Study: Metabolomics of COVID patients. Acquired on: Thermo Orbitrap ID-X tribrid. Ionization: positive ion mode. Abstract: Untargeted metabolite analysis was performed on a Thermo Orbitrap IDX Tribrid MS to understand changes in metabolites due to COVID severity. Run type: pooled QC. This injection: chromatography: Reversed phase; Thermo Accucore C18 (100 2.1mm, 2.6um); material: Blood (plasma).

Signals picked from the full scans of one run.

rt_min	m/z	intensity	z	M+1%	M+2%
6.94	453.210	2.0e5	-	-	-
6.96	241.068	1.7e5	-	-	-
6.97	120.081	1.7e5	-	-	-
6.98	441.182	1.5e6	1	21	38
6.98	451.215	1.5e6	1	23	-
6.98	429.233	6.0e5	1	22	-
6.98	70.981	5.3e5	-	-	-
6.98	159.065	1.9e5	-	-	-
6.99	446.260	1.3e6	1	20	-
6.99	235.099	9.9e5	-	-	-
6.99	293.108	9.9e5	-	-	-
6.99	234.094	2.1e5	-	-	-
7.00	173.536	1.9e5	-	-	-
7.01	293.089	9.0e5	-	-	-
7.01	211.144	1.8e5	-	-	-
7.02	201.087	2.9e5	-	-	-
7.03	303.029	1.6e6	2	23	-
7.03	605.051	4.7e5	1	26	-
7.03	102.970	3.9e5	-	-	-
7.03	304.027	2.8e5	-	-	-
7.04	101.009	9.4e5	-	-	-
7.04	235.085	7.0e5	-	-	-
7.04	88.040	4.0e5	-	-	-
7.05	84.045	5.8e5	-	-	-
7.05	91.039	1.5e5	-	-	-
7.06	70.981	5.9e5	-	-	-
7.06	377.178	1.6e5	-	-	-
7.07	278.142	2.4e5	-	-	-
7.07	293.078	1.5e5	-	-	-
7.08	235.086	7.5e5	-	-	-
7.09	178.035	4.0e5	-	-	-
7.09	251.023	2.0e5	-	-	-
7.10	293.089	8.4e5	-	-	-
7.10	163.075	2.4e5	-	-	-
7.10	151.075	1.7e5	-	-	-
7.10	221.078	4.6e5	-	-	-
7.10	283.049	2.1e5	-	-	-
7.11	125.060	2.8e5	-	-	-
7.11	199.096	2.3e5	-	-	-
7.11	210.110	1.5e5	-	-	-
7.12	159.076	1.2e6	-	-	-
7.12	170.118	4.3e5	-	-	-
7.12	84.961	2.5e5	-	-	-
7.13	235.099	9.2e5	-	-	-
7.13	293.108	8.8e5	-	-	-
7.13	313.155	2.7e5	-	-	-
7.14	128.107	1.8e5	-	-	-
7.15	377.145	1.5e5	-	-	-
7.16	166.026	1.5e6	-	-	-
7.17	344.207	7.0e5	1	16	-
7.17	318.181	2.4e5	-	-	-
7.18	460.239	7.6e5	1	24	-
7.19	465.194	1.1e6	1	20	-
7.19	443.212	2.8e5	-	-	-
7.20	241.083	1.8e5	-	-	-
7.22	294.160	9.0e5	1	24	-
7.22	293.108	9.0e5	-	-	-
7.22	317.056	2.5e5	-	-	-
7.22	293.117	1.6e5	-	-	-
7.22	159.076	1.1e6	-	-	-
7.22	235.086	6.9e5	-	-	-
7.23	160.060	1.6e6	-	-	-
7.23	167.070	7.4e5	1	15	-
7.23	181.086	1.8e5	-	-	-
7.23	207.063	1.6e5	-	-	-
7.24	101.009	1.1e6	-	-	-
7.25	139.075	1.7e5	-	-	-
7.26	236.090	8.4e5	-	-	-
7.26	235.086	8.3e5	-	-	-
7.26	352.166	3.1e5	-	-	-
7.26	166.528	1.9e5	-	-	-
7.27	498.233	7.2e5	1	32	-
7.27	196.060	4.3e5	-	-	-
7.27	312.117	2.1e5	-	-	-
7.28	304.212	1.6e6	1	15	-
7.28	271.079	2.4e5	-	-	-
7.28	443.250	1.9e5	-	-	-
7.29	293.089	9.1e5	-	-	-
7.29	145.050	3.6e5	-	-	-
7.29	281.105	2.6e5	-	-	-
7.30	490.153	4.4e5	1	27	-
7.30	105.034	3.3e5	-	-	-
7.30	179.070	2.9e5	-	-	-
7.30	281.033	1.6e5	-	-	-
7.31	219.063	1.7e5	-	-	-
7.32	481.262	1.2e6	1	24	-
7.32	459.280	6.8e5	1	21	-
7.32	249.117	2.7e5	-	-	-
7.33	476.306	1.2e6	1	25	-
7.34	136.954	2.0e5	-	-	-
7.34	267.979	1.7e5	-	-	-
7.35	235.086	7.5e5	-	-	-
7.35	173.535	1.5e5	-	-	-
7.36	283.008	5.5e5	1	16	107
7.36	143.107	2.7e5	-	-	-
7.36	265.981	2.5e5	-	-	-
7.36	293.083	2.2e5	-	-	-
7.37	70.981	5.2e5	-	-	-
7.37	179.064	3.8e5	-	-	-
7.37	121.029	1.7e5	-	-	-
7.38	495.241	5.7e5	1	30	-
7.38	490.286	4.9e5	1	27	-
7.38	190.050	4.2e5	-	-	-
7.38	473.259	2.2e5	-	-	-
7.38	293.116	1.8e5	-	-	-
7.39	256.107	1.8e5	-	-	-
7.39	120.979	1.5e5	-	-	-
7.40	235.099	9.9e5	-	-	-
7.40	293.108	8.4e5	-	-	-
7.41	146.060	2.6e5	-	-	-
7.42	217.082	1.9e6	-	-	-
7.42	159.076	1.1e6	-	-	-
7.44	257.150	1.1e6	1	13	-
7.44	293.088	7.0e5	-	-	-
7.44	274.201	2.9e5	-	-	-
7.45	312.117	1.7e5	-	-	-
7.47	101.009	9.3e5	-	-	-
7.47	409.179	1.9e5	-	-	-
7.49	70.981	6.4e5	-	-	-
7.50	235.085	7.3e5	-	-	-
7.50	293.088	6.9e5	-	-	-
7.50	166.528	2.0e5	-	-	-
7.51	206.081	6.4e5	-	-	-
7.51	118.086	5.0e5	-	-	-
7.51	293.080	1.5e5	-	-	-
7.52	101.009	1.0e6	-	-	-
7.53	143.107	3.2e5	-	-	-
7.54	131.086	2.7e5	-	-	-
7.55	149.060	1.9e5	-	-	-
7.56	70.981	5.5e5	-	-	-
7.56	141.091	1.9e5	-	-	-
7.57	109.101	5.8e5	-	-	-
7.57	181.083	2.8e5	-	-	-
7.58	504.265	3.6e5	1	28	-
7.58	95.086	2.1e5	-	-	-
7.59	445.242	3.3e5	-	-	-
7.60	293.089	7.8e5	-	-	-
7.60	171.102	2.0e5	-	-	-
7.60	94.065	1.6e5	-	-	-
7.61	509.220	4.2e5	-	-	-
7.61	203.128	1.7e5	-	-	-
7.62	70.981	5.9e5	-	-	-
7.62	197.078	3.2e5	-	-	-
7.62	176.071	1.5e5	-	-	-
7.62	194.081	2.8e5	-	-	-
7.62	221.012	1.7e5	-	-	-
7.63	167.104	1.1e6	1	11	-
7.63	127.112	3.1e5	-	-	-
7.63	167.070	2.1e5	-	-	-
7.63	393.152	1.6e5	-	-	-
7.64	229.075	4.4e5	1	15	-
7.64	153.091	1.7e5	-	-	-
7.66	235.058	2.1e5	-	-	-
7.67	146.060	8.2e5	-	-	-
7.67	520.333	3.1e5	1	38	-
7.68	235.085	8.2e5	-	-	-
7.68	293.089	7.6e5	-	-	-
7.68	116.071	4.5e5	-	-	-
7.68	503.306	2.7e5	-	-	-
7.69	525.288	3.7e5	1	25	-
7.70	159.076	9.3e5	-	-	-
7.70	70.981	5.7e5	-	-	-
7.71	143.107	1.9e5	-	-	-
7.73	235.086	7.2e5	-	-	-
7.74	539.267	1.9e5	-	-	-
7.74	144.981	1.8e5	-	-	-
7.74	534.312	1.6e5	-	-	-
7.75	293.108	7.1e5	-	-	-
7.75	242.131	3.8e5	-	-	-
7.76	412.209	2.9e5	-	-	-
7.76	301.118	1.6e5	-	-	-
7.77	243.088	6.1e5	-	-	-
7.77	266.165	2.1e5	-	-	-
7.80	229.141	1.4e6	-	-	-
7.80	332.243	8.6e5	1	18	-
7.80	235.085	6.7e5	-	-	-
7.80	73.065	2.5e5	-	-	-
7.80	207.159	2.3e5	-	-	-
7.81	159.076	9.2e5	-	-	-
7.81	372.158	6.3e5	1	23	38
7.81	120.979	1.8e5	-	-	-
7.82	288.208	1.6e5	-	-	-
7.83	380.022	8.2e5	1	14	-
7.83	151.075	1.6e5	-	-	-
7.83	169.086	1.5e5	-	-	-
7.84	318.052	1.3e6	1	11	6
7.84	178.090	1.1e6	-	-	-
7.84	70.981	6.3e5	-	-	-
7.84	134.997	2.9e5	-	-	-
7.85	346.222	5.8e5	1	23	-
7.85	87.081	2.7e5	-	-	-
7.86	256.001	3.2e5	-	-	-
7.86	230.144	1.9e5	-	-	-
7.86	246.996	1.8e5	-	-	-
7.86	125.096	1.6e5	-	-	-
7.87	323.056	3.3e5	-	-	-
7.89	84.045	5.0e5	-	-	-
7.89	235.085	8.4e5	-	-	-
7.89	293.088	6.5e5	-	-	-
7.89	293.115	1.8e5	-	-	-
7.89	360.101	1.7e5	-	-	-
7.90	217.082	1.9e6	-	-	-
7.90	477.019	1.9e5	-	-	-
7.91	143.107	5.5e5	-	-	-
7.91	183.099	1.8e5	-	-	-
7.92	160.991	7.6e5	-	-	-
7.92	211.028	6.8e5	-	-	-
7.92	179.002	3.0e5	-	-	-
7.92	223.045	2.6e5	-	-	-
7.92	301.038	2.3e5	-	-	-
7.92	229.001	1.8e5	-	-	-
7.92	107.086	1.7e5	-	-	-
7.92	291.034	1.5e5	-	-	-
7.92	212.986	1.5e5	-	-	-
7.93	225.007	8.5e5	1	12	-
7.93	225.043	5.3e5	-	-	-
7.93	283.028	3.9e5	-	-	-
7.93	98.984	3.8e5	-	-	-
7.93	210.990	3.6e5	-	-	-
7.93	209.066	3.6e5	-	-	-
7.93	243.016	3.1e5	-	-	-
7.93	199.035	2.9e5	-	-	-
7.93	329.033	1.5e5	-	-	-
7.94	239.023	1.4e6	1	10	-
7.94	315.054	3.8e5	-	-	-
7.94	452.737	2.1e5	2	69	-
7.95	302.020	3.2e5	-	-	-
7.95	316.083	3.2e5	-	-	-
7.95	257.033	2.1e5	-	-	-
7.95	471.737	1.9e5	-	-	-
7.95	217.045	1.7e5	-	-	-
7.96	99.044	1.9e5	-	-	-
7.97	177.091	1.6e5	-	-	-
7.98	238.107	2.3e5	-	-	-
7.98	372.024	1.5e5	-	-	-
7.99	549.113	1.6e5	-	-	-
8.01	235.087	6.2e5	-	-	-
8.01	141.091	2.6e5	-	-	-
8.01	120.979	1.8e5	-	-	-
8.02	414.148	2.6e5	-	-	-
8.03	235.105	2.1e5	-	-	-
8.04	101.009	1.2e6	-	-	-
8.04	149.096	1.6e5	-	-	-
8.04	144.102	1.5e5	-	-	-
8.05	198.053	2.6e5	-	-	-
8.05	548.912	1.7e5	-	-	-
8.06	264.196	8.4e5	1	18	-
8.06	260.023	5.8e5	-	-	-
8.06	130.065	8.8e5	1	11	-
8.07	163.075	2.5e5	-	-	-
8.09	247.085	2.1e5	-	-	-
8.10	185.115	8.3e5	-	-	-
8.10	251.185	2.3e5	-	-	-
8.11	70.981	6.5e5	-	-	-
8.11	163.133	2.1e5	-	-	-
8.13	235.085	7.2e5	-	-	-
8.13	361.246	2.3e5	-	-	-
8.14	158.190	8.0e5	1	11	-
8.14	273.167	5.8e5	1	14	-
8.14	338.151	3.7e5	1	27	-
8.14	368.254	1.6e5	2	45	-
8.16	131.049	1.5e5	-	-	-
8.19	166.026	1.2e6	-	-	-
8.19	231.088	2.9e5	-	-	-
8.19	144.175	2.4e5	-	-	-
8.19	235.081	1.8e5	-	-	-
8.21	235.086	7.2e5	-	-	-
8.21	293.088	4.7e5	-	-	-
8.22	276.127	6.8e5	1	15	-
8.22	330.228	4.8e5	1	25	-
8.22	181.071	3.3e5	-	-	-
8.22	173.535	1.9e5	-	-	-
8.23	601.219	1.5e6	1	31	30
8.23	70.981	7.0e5	-	-	-
8.23	195.063	4.1e5	-	-	-
8.23	235.105	1.9e5	-	-	-
8.23	165.057	1.7e5	-	-	-
8.23	195.099	1.6e5	-	-	-
8.24	144.102	1.8e5	-	-	-
8.25	120.980	1.6e5	-	-	-
8.26	181.071	3.7e5	-	-	-
8.27	181.086	5.9e5	-	-	-
8.27	213.112	4.8e5	1	13	-
8.27	221.079	3.7e5	-	-	-
8.27	237.043	2.3e5	-	-	-
8.27	153.091	2.0e5	-	-	-
8.29	102.055	1.8e6	-	-	-
8.29	101.009	1.3e6	-	-	-
8.29	164.060	2.6e5	-	-	-
8.29	220.137	2.1e5	-	-	-
8.30	293.090	5.2e5	-	-	-
8.30	293.108	5.2e5	-	-	-
8.30	296.122	2.7e5	-	-	-
8.31	235.098	8.9e5	-	-	-
8.31	347.013	6.3e5	-	-	-
8.31	251.008	5.5e5	-	-	-
8.31	88.953	3.0e5	-	-	-
8.31	189.037	2.7e5	-	-	-
8.32	109.101	2.0e5	-	-	-
8.33	120.979	2.0e5	-	-	-
8.34	217.082	1.7e6	-	-	-
8.34	199.094	2.0e5	-	-	-
8.35	235.085	7.5e5	-	-	-
8.35	293.089	4.7e5	-	-	-
8.35	164.064	1.5e5	-	-	-
8.37	101.009	1.3e6	-	-	-
8.38	70.981	6.3e5	-	-	-
8.40	88.040	3.2e5	-	-	-
8.41	253.097	1.9e6	1	14	-
8.42	271.108	7.7e5	-	-	-
8.42	321.131	3.7e5	1	22	-
8.42	165.076	3.5e5	-	-	-
8.43	149.096	4.7e5	1	13	-
8.43	299.149	2.9e5	1	19	-
8.43	383.101	2.5e5	-	-	-
8.43	355.060	1.9e5	-	-	-
8.43	330.181	1.5e5	-	-	-
8.44	102.055	1.8e6	-	-	-
8.44	116.071	4.0e5	-	-	-
8.45	286.202	1.0e6	1	13	-
8.45	235.085	7.7e5	-	-	-
8.45	135.081	3.9e5	-	-	-
8.45	386.062	3.0e5	-	-	-
8.47	263.030	1.6e5	-	-	-
8.48	235.085	8.1e5	-	-	-
8.48	293.088	4.5e5	-	-	-
8.48	344.014	4.4e5	-	-	-
8.48	120.102	3.9e5	-	-	-
8.48	235.082	2.3e5	-	-	-
8.48	332.243	1.5e5	-	-	-
8.48	340.031	1.5e5	-	-	-
8.49	348.014	1.8e5	-	-	-
8.50	288.217	2.2e5	-	-	-
8.50	301.118	2.1e5	-	-	-
8.52	101.009	1.4e6	-	-	-
8.52	293.108	3.6e5	-	-	-
8.52	218.085	1.6e5	-	-	-
8.53	330.228	5.7e5	-	-	-
8.53	246.185	3.0e5	-	-	-
8.54	322.201	7.6e5	1	20	-
8.54	70.981	7.2e5	-	-	-
8.55	101.009	1.3e6	-	-	-
8.55	263.059	1.7e5	-	-	-
8.56	235.099	6.9e5	-	-	-
8.56	161.096	6.4e5	1	16	-
8.56	180.175	3.4e5	-	-	-
8.56	120.979	2.9e5	-	-	-
8.56	341.054	2.0e5	-	-	-
8.57	279.084	4.3e5	1	19	-
8.58	193.131	6.8e5	-	-	-
8.60	235.086	7.0e5	-	-	-
8.61	461.988	3.0e5	-	-	-
8.62	134.959	8.2e5	-	-	-
8.63	106.964	3.4e5	-	-	-
8.64	184.133	2.0e5	-	-	-
8.65	167.086	5.7e5	-	-	-
8.65	429.180	3.7e5	1	31	-
8.67	162.991	2.0e5	-	-	-
8.68	312.217	3.8e5	1	18	-
8.69	256.170	5.7e5	1	25	-
8.69	293.088	3.8e5	-	-	-
8.69	272.201	3.5e5	-	-	-
8.69	293.106	2.7e5	-	-	-
8.69	235.085	8.3e5	-	-	-
8.69	301.118	2.4e5	-	-	-
8.70	308.186	4.4e5	1	23	-
8.70	178.086	3.2e5	-	-	-
8.70	165.076	2.2e5	-	-	-
8.70	299.149	1.9e5	-	-	-
8.70	173.535	1.5e5	-	-	-
8.70	416.316	1.5e5	-	-	-
8.71	101.009	1.4e6	-	-	-
8.71	135.081	3.1e5	-	-	-
8.72	149.096	4.4e5	-	-	-
8.72	321.131	2.8e5	-	-	-
8.72	383.101	2.2e5	-	-	-
8.73	325.171	3.3e5	1	32	-
8.75	244.979	1.5e5	-	-	-
8.76	235.086	7.5e5	-	-	-
8.76	159.076	7.1e5	-	-	-
8.78	294.096	2.2e5	-	-	-
8.78	131.086	2.1e5	-	-	-
8.78	330.228	1.5e5	-	-	-
8.78	319.129	1.5e5	-	-	-
8.79	235.109	1.6e5	-	-	-
8.81	179.091	1.5e5	-	-	-
8.82	118.086	4.6e5	-	-	-
8.83	89.961	1.6e5	-	-	-
8.85	293.088	3.3e5	-	-	-
8.85	101.009	1.4e6	-	-	-
8.85	70.981	5.4e5	-	-	-
8.85	245.070	3.4e5	-	-	-
8.85	319.045	1.6e5	-	-	-
8.86	143.107	5.4e5	1	9	-
8.86	84.045	4.7e5	-	-	-
8.86	183.099	2.2e5	-	-	-
8.87	300.217	4.1e5	1	15	-
8.90	411.171	2.1e5	-	-	-
8.90	312.171	2.0e5	-	-	-
8.91	101.009	1.4e6	-	-	-
